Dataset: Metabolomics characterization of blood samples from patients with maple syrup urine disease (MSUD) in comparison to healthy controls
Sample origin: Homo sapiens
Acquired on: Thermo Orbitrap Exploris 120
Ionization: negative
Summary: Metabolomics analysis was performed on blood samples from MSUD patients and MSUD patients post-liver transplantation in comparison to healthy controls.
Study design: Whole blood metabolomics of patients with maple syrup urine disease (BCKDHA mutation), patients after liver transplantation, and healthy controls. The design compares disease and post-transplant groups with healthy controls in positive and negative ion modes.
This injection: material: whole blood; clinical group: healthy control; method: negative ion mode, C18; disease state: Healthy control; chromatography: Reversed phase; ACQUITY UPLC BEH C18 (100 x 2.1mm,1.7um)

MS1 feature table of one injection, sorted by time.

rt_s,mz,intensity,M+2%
181,885.6700,6.4e4,-
181,479.3744,5.6e4,-
181,621.4569,4.5e4,-
181,877.6003,1.6e5,-
181,200.8589,5.9e4,-
181,854.4978,3.4e5,20
181,851.5267,5.8e4,-
181,255.2415,4.6e4,-
182,722.6308,1.7e5,-
182,862.5812,1.1e5,-
182,301.2385,5.2e4,-
182,465.3247,5.1e4,-
182,871.6808,1.1e5,-
182,878.6036,6.4e4,-
182,814.5428,6.2e4,-
182,489.3393,6.2e4,-
182,550.3367,5.7e4,-
182,134.8947,7.0e5,-
182,871.6267,2.9e5,-
182,479.3202,2.9e5,-
182,818.5553,1.7e5,-
182,801.6127,6.4e4,-
182,895.5066,6.0e4,-
182,832.5113,4.1e5,-
182,876.5969,3.4e5,-
182,503.3547,1.5e5,-
182,850.5241,1.0e5,-
182,477.3587,9.9e4,-
182,858.5861,8.7e4,-
182,506.3291,7.8e4,-
182,499.2521,5.5e4,-
182,68.0016,5.0e4,-
183,832.5707,5.2e5,18
183,835.5346,2.7e5,-
183,425.3638,5.9e4,-
183,723.5895,4.8e4,-
183,790.5611,4.3e5,-
183,397.3324,1.6e5,-
183,298.1564,1.1e5,-
183,856.6625,1.0e5,-
183,255.2416,4.5e4,-
183,869.6754,4.5e5,-
183,756.5191,2.5e5,-
183,815.6285,2.1e5,-
184,135.8948,9.4e4,-
184,327.1804,8.2e4,-
184,856.5712,7.0e4,-
184,396.3484,1.3e5,-
184,764.5447,2.2e5,-
184,874.5808,9.0e4,-
184,863.5846,6.2e4,-
184,199.1340,5.1e4,-
184,223.0200,5.1e4,-
185,90.7312,3.0e5,-
185,817.5413,4.8e4,-
185,933.7257,1.3e5,-
185,757.5223,1.2e5,-
185,731.5063,9.6e4,-
185,765.5482,1.1e5,-
185,152.9863,5.1e4,-
185,855.6593,1.6e5,-
185,778.5033,9.4e4,-
186,730.5035,1.8e5,-
186,536.3569,1.7e5,-
186,165.0194,7.7e4,-
186,488.3795,7.4e4,-
186,535.3607,6.6e4,-
186,128.0046,4.9e4,-
186,799.5327,2.2e5,-
186,901.6647,5.7e4,-
186,812.5092,4.6e4,-
186,103.0037,4.5e4,-
186,463.3282,6.4e5,-
186,120.0316,5.0e5,8
186,90.8427,3.6e5,-
186,826.5246,3.3e5,-
186,489.3756,3.2e5,-
186,677.5363,2.9e5,-
186,570.3827,8.3e4,-
186,762.5077,6.7e4,-
186,383.1895,6.1e4,-
186,171.0663,4.9e4,-
186,758.4978,4.5e4,-
186,506.3783,4.2e5,-
186,769.5590,1.1e5,-
186,794.5317,9.2e4,-
186,752.4876,8.0e4,-
186,720.6153,7.5e4,-
186,529.2799,5.8e4,-
186,772.5129,4.8e4,-
187,337.3114,4.2e5,-
187,798.5293,5.1e5,-
187,755.5065,1.7e5,-
187,827.5279,1.4e5,-
187,793.5351,1.1e5,-
187,475.3599,8.7e4,-
187,801.5474,7.2e4,-
187,852.5386,6.1e4,-
187,768.5187,5.6e4,-
187,780.5187,2.7e5,-
